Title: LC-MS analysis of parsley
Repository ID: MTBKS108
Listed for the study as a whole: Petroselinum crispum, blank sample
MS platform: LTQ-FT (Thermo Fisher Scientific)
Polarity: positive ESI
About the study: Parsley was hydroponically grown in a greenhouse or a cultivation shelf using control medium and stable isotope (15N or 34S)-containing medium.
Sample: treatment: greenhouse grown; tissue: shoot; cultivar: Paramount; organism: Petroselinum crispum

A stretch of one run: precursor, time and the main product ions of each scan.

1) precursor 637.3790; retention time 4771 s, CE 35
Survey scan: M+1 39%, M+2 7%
Tall (over 20%)	457.248; 313.268
Medium (5 to 20%)	475.231; 439.232
Short (up to 5%)	619.363; 301.095

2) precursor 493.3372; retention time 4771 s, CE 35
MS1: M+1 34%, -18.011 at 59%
Tall (over 20%)	475.253; 447.383; 419.119; 405.373; 391.412; 296.251
Medium (5 to 20%)	461.487; 449.411; 435.357; 433.134; 417.494; 415.388; 377.261; 347.396; 341.906; 337.671; 335.126; 333.263; 321.327; 284.934; 271.082; 265.165; 262.922; 212.236; 207.048; 194.821; 186.917; 185.062

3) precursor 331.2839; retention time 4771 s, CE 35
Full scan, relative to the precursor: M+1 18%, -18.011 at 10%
Tall (over 20%)	313.330
Short (up to 5%)	252.964

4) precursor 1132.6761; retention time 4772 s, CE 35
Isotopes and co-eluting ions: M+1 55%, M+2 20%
Tall (over 20%)	1088.356; 996.939

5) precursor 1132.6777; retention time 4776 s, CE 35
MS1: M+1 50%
Tall (over 20%)	1088.579; 1086.171; 1059.650; 997.948; 808.195; 735.441; 589.001; 357.236

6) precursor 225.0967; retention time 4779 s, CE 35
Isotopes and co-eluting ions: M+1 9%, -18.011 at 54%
Tall (over 20%)	210.105; 207.093; 197.096; 189.007; 183.913; 183.012; 169.097
Medium (5 to 20%)	208.948; 196.141; 195.010; 193.034; 181.112; 179.125; 165.059; 162.952; 157.109; 154.967; 147.051; 142.992; 137.049; 131.059; 119.133; 104.972
Short (up to 5%)	182.106; 150.843; 140.954; 111.009; 95.088

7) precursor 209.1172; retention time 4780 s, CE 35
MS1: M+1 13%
Tall (over 20%)	194.058; 168.020
Medium (5 to 20%)	181.035; 177.034

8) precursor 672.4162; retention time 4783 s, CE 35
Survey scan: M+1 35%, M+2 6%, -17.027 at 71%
Tall (over 20%)	654.870; 654.253; 640.400; 637.417; 635.969; 628.340; 587.328; 484.223; 475.258; 463.359; 429.081; 426.062; 331.088; 311.156
Medium (5 to 20%)	641.874; 568.117; 549.165; 533.227; 478.548; 472.300; 427.802; 412.216; 410.147; 403.342; 397.296; 309.036; 251.167; 203.034

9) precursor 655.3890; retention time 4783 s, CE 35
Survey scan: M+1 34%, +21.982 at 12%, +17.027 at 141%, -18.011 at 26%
Tall (over 20%)	636.849; 611.465; 574.436; 551.001; 523.140; 520.852; 491.220; 467.406; 407.340; 283.231; 264.912
Medium (5 to 20%)	623.279; 619.260; 609.405; 580.212; 565.404; 536.019; 517.348; 502.545; 458.181; 451.278; 409.325; 389.315; 383.454; 325.072; 297.201; 293.346; 281.225

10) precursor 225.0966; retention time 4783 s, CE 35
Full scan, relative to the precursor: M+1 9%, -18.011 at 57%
Tall (over 20%)	210.133; 207.050; 197.113; 193.121; 183.962; 182.975
Medium (5 to 20%)	209.086; 208.085; 196.043; 189.110; 179.022; 169.095; 164.946; 157.001; 154.916; 151.168; 147.097; 145.085; 143.013; 131.070; 105.082
Short (up to 5%)	170.974; 160.915; 149.116; 137.047; 109.127; 100.065; 81.035

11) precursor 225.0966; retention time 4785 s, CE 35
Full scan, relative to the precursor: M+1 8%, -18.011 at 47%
Tall (over 20%)	207.033; 183.936; 182.982
Medium (5 to 20%)	210.072; 209.180; 197.094; 193.041; 189.064; 179.153; 169.153; 165.070; 154.965; 147.000; 104.948
Short (up to 5%)	195.092; 167.185; 144.901; 141.013; 137.027; 119.050; 108.939

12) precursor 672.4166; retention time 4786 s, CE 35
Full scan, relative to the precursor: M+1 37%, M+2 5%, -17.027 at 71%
Tall (over 20%)	654.560; 653.710; 646.820; 640.319; 542.504; 475.142; 293.142
Medium (5 to 20%)	630.405; 629.556; 611.551; 586.445; 577.502; 571.957; 539.997; 519.768; 506.190; 492.969; 490.157; 488.947; 457.682; 403.217; 399.289; 381.817; 331.274; 330.224; 283.314; 276.084; 268.800
